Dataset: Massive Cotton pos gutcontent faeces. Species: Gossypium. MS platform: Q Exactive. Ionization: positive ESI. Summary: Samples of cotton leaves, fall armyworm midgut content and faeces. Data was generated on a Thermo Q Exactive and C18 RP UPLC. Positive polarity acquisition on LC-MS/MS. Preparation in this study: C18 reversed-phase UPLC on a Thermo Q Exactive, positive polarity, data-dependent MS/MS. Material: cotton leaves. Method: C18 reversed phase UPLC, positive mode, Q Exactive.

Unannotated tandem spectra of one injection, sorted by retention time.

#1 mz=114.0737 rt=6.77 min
BEGIN PEAKS
62.0244 / 4,
71.0297 / 9,
72.9378 / 13,
73.0475 / 68,
90.9482 / 5,
91.0011 / 3,
91.0579 / 100,
96.0811 / 2,
114.0736 / 4
END PEAKS

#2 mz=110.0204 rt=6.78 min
BEGIN PEAKS
77.9994 / 82,
87.0047 / 100
END PEAKS

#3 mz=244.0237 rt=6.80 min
BEGIN PEAKS
82.0145 / 11,
83.9190 / 5,
100.0246 / 8,
133.9749 / 10,
146.0139 / 7,
161.9705 / 11,
179.9813 / 100,
197.9920 / 45,
202.9970 / 22,
240.2978 / 6
END PEAKS

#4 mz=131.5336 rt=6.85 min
BEGIN PEAKS
72.0674 / 4,
73.0476 / 5,
78.1053 / 4,
78.9996 / 18,
79.0185 / 14,
86.0915 / 4,
88.0049 / 100,
89.9407 / 5,
97.0101 / 14,
98.0801 / 4,
99.0037 / 19,
115.9645 / 7,
122.0195 / 51
END PEAKS

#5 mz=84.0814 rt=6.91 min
BEGIN PEAKS
56.0502 / 60,
59.0020 / 27,
84.0815 / 100
END PEAKS

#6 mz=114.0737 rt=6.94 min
BEGIN PEAKS
62.0245 / 4,
71.0298 / 13,
72.9378 / 11,
73.0475 / 70,
75.0268 / 3,
90.9483 / 4,
91.0013 / 6,
91.0580 / 100,
114.0737 / 6
END PEAKS

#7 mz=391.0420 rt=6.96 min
BEGIN PEAKS
112.0461 / 3,
117.0337 / 3,
135.0441 / 10,
145.0284 / 9,
149.0235 / 5,
158.9967 / 9,
163.0390 / 100,
164.0425 / 15,
165.9726 / 4,
166.0527 / 3,
177.0073 / 3,
205.9766 / 3,
218.9964 / 8,
234.9689 / 3,
237.0066 / 10,
255.0174 / 5,
267.0028 / 5,
275.9711 / 4,
323.2139 / 3
END PEAKS

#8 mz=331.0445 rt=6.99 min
BEGIN PEAKS
98.9758 / 25,
114.9706 / 7,
138.0595 / 5,
141.1196 / 5,
158.9968 / 52,
174.9915 / 10,
176.9691 / 8,
177.0070 / 12,
188.9712 / 6,
189.9786 / 5,
193.0021 / 6,
193.1038 / 5,
206.9814 / 5,
217.8524 / 9,
220.9968 / 11,
230.9817 / 6,
239.0074 / 8,
239.7249 / 5,
248.9922 / 43,
267.0024 / 100,
285.0135 / 27,
290.0189 / 11
END PEAKS

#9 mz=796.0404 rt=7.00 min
BEGIN PEAKS
145.0285 / 5,
163.0391 / 100,
205.9656 / 8,
216.9596 / 6,
233.9607 / 4,
234.9689 / 19,
235.9763 / 11,
249.9561 / 11,
251.9718 / 17,
252.9784 / 7,
275.9716 / 98,
276.9798 / 16,
287.9719 / 9,
288.9787 / 10,
291.9671 / 5,
349.9875 / 12,
377.9821 / 30,
378.9897 / 6,
379.9830 / 6,
407.9763 / 7,
408.9848 / 6,
425.9875 / 7
END PEAKS

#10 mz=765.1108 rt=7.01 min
BEGIN PEAKS
60.9373 / 4,
143.0185 / 4,
144.8373 / 4,
163.0390 / 61,
176.1665 / 4,
185.0210 / 16,
219.1206 / 5,
221.0291 / 11,
233.0271 / 77,
245.0293 / 21,
247.0178 / 5,
263.0398 / 21,
281.0506 / 8,
315.0332 / 5,
347.0414 / 6,
359.0273 / 4,
377.0347 / 12,
393.0408 / 12,
395.0592 / 100,
395.1926 / 5,
507.5062 / 5
END PEAKS

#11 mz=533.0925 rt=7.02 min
BEGIN PEAKS
133.8925 / 3,
163.0395 / 14,
163.0466 / 3,
165.9516 / 3,
223.0747 / 4,
231.0290 / 4,
233.0598 / 6,
249.0547 / 15,
251.0703 / 7,
267.0653 / 8,
269.0807 / 6,
277.0490 / 18,
282.7051 / 3,
294.1543 / 3,
295.0602 / 100,
313.0705 / 9,
323.0551 / 42,
341.0647 / 4,
362.4247 / 3,
437.0063 / 4,
515.0818 / 4,
533.0912 / 15
END PEAKS

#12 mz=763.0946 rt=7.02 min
BEGIN PEAKS
78.9954 / 6,
143.0191 / 9,
163.0390 / 100,
164.0424 / 15,
174.9376 / 6,
221.0291 / 13,
237.0063 / 7,
245.0294 / 17,
261.0233 / 13,
263.0403 / 14,
279.0347 / 11,
281.0505 / 10,
303.0339 / 6,
357.0236 / 8,
365.0490 / 8,
377.0344 / 6,
393.0156 / 9,
393.0431 / 99,
425.9380 / 6,
460.3199 / 7,
708.3579 / 6
END PEAKS

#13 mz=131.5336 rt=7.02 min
BEGIN PEAKS
65.0381 / 5,
73.0473 / 10,
78.9995 / 11,
79.0183 / 12,
88.0048 / 100,
91.0581 / 6,
97.0101 / 9,
99.0036 / 18,
99.0357 / 5,
100.0106 / 5,
115.9644 / 11,
122.0194 / 42
END PEAKS

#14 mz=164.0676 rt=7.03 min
BEGIN PEAKS
82.0144 / 20,
89.0391 / 3,
90.0424 / 9,
100.0248 / 45,
107.0495 / 3,
108.0528 / 7,
117.0336 / 5,
118.0372 / 34,
123.0406 / 5,
135.0442 / 14,
136.0475 / 97,
141.0511 / 4,
146.0318 / 100
END PEAKS

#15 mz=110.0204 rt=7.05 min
BEGIN PEAKS
68.9942 / 2,
72.9378 / 2,
77.9994 / 83,
87.0046 / 100,
96.0099 / 2
END PEAKS

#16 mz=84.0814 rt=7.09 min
BEGIN PEAKS
56.0502 / 46,
81.9283 / 36,
84.0813 / 100
END PEAKS

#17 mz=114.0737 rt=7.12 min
BEGIN PEAKS
62.0245 / 4,
71.0299 / 11,
72.0815 / 3,
72.9378 / 11,
73.0475 / 100,
75.0267 / 2,
79.0549 / 2,
91.0010 / 5,
91.0580 / 99
END PEAKS

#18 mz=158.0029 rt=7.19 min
BEGIN PEAKS
74.9382 / 2,
78.9977 / 14,
97.0082 / 16,
106.9924 / 73,
115.9643 / 3,
116.9678 / 3,
125.0029 / 100,
130.0081 / 3,
148.0186 / 4,
158.0031 / 4
END PEAKS

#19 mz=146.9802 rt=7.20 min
BEGIN PEAKS
64.9279 / 3,
91.0548 / 20,
105.9542 / 3,
119.0495 / 100,
123.9646 / 18,
124.0152 / 25,
142.0255 / 2
END PEAKS

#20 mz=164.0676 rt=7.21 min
BEGIN PEAKS
82.0144 / 50,
100.0249 / 100,
118.0352 / 26,
122.0195 / 2,
123.0406 / 10,
136.0477 / 13,
141.0511 / 7,
146.0320 / 12
END PEAKS

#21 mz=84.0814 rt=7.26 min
BEGIN PEAKS
53.0030 / 43,
56.0502 / 80,
59.0035 / 37,
67.0805 / 41,
84.0814 / 100
END PEAKS

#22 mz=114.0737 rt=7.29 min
BEGIN PEAKS
62.0245 / 3,
71.0298 / 12,
72.9378 / 11,
73.0475 / 95,
75.0267 / 2,
91.0011 / 4,
91.0579 / 100,
93.0372 / 3,
96.0813 / 3
END PEAKS

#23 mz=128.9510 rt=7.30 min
BEGIN PEAKS
53.0296 / 30,
59.0611 / 64,
59.9320 / 30,
62.9428 / 31,
86.0971 / 95,
88.0238 / 49,
97.0291 / 39,
101.9427 / 34,
112.0762 / 100
END PEAKS

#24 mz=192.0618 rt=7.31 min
BEGIN PEAKS
68.9828 / 2,
82.0144 / 7,
86.9933 / 3,
100.0247 / 6,
110.0091 / 29,
123.9645 / 9,
128.0196 / 100,
146.0300 / 12,
150.9303 / 2,
151.0241 / 3,
151.0356 / 7,
166.9880 / 4,
168.9401 / 3,
169.0347 / 5
END PEAKS

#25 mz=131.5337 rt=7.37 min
BEGIN PEAKS
52.9528 / 2,
73.0475 / 5,
78.9997 / 14,
79.0185 / 14,
80.9935 / 4,
88.0049 / 100,
91.0577 / 4,
97.0104 / 11,
99.0038 / 13,
100.0143 / 4,
104.0092 / 4,
111.0209 / 7,
111.9263 / 3,
115.9645 / 13,
116.9722 / 4,
122.0196 / 32
END PEAKS

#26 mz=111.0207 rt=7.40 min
BEGIN PEAKS
56.9655 / 5,
60.0452 / 3,
77.9995 / 2,
78.9996 / 22,
79.0184 / 8,
87.0047 / 2,
88.0048 / 100,
97.0101 / 8
END PEAKS

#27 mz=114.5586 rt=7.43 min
BEGIN PEAKS
62.0245 / 11,
62.9978 / 3,
68.9693 / 3,
69.0706 / 5,
71.0297 / 34,
73.0474 / 78,
74.0473 / 9,
74.0510 / 7,
75.0269 / 4,
75.0351 / 2,
79.0551 / 3,
82.0381 / 3,
91.0016 / 7,
91.0579 / 100,
92.0578 / 12,
92.0612 / 6
END PEAKS

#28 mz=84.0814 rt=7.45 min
BEGIN PEAKS
56.0501 / 100,
59.9315 / 24,
84.0813 / 88
END PEAKS

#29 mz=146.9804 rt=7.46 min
BEGIN PEAKS
64.9280 / 2,
91.0548 / 21,
119.0495 / 100,
123.9647 / 13,
124.0152 / 13
END PEAKS

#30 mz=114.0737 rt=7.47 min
BEGIN PEAKS
61.0111 / 2,
62.0245 / 4,
71.0297 / 13,
72.9378 / 11,
73.0475 / 96,
90.9481 / 2,
91.0012 / 7,
91.0579 / 100,
114.0737 / 6
END PEAKS
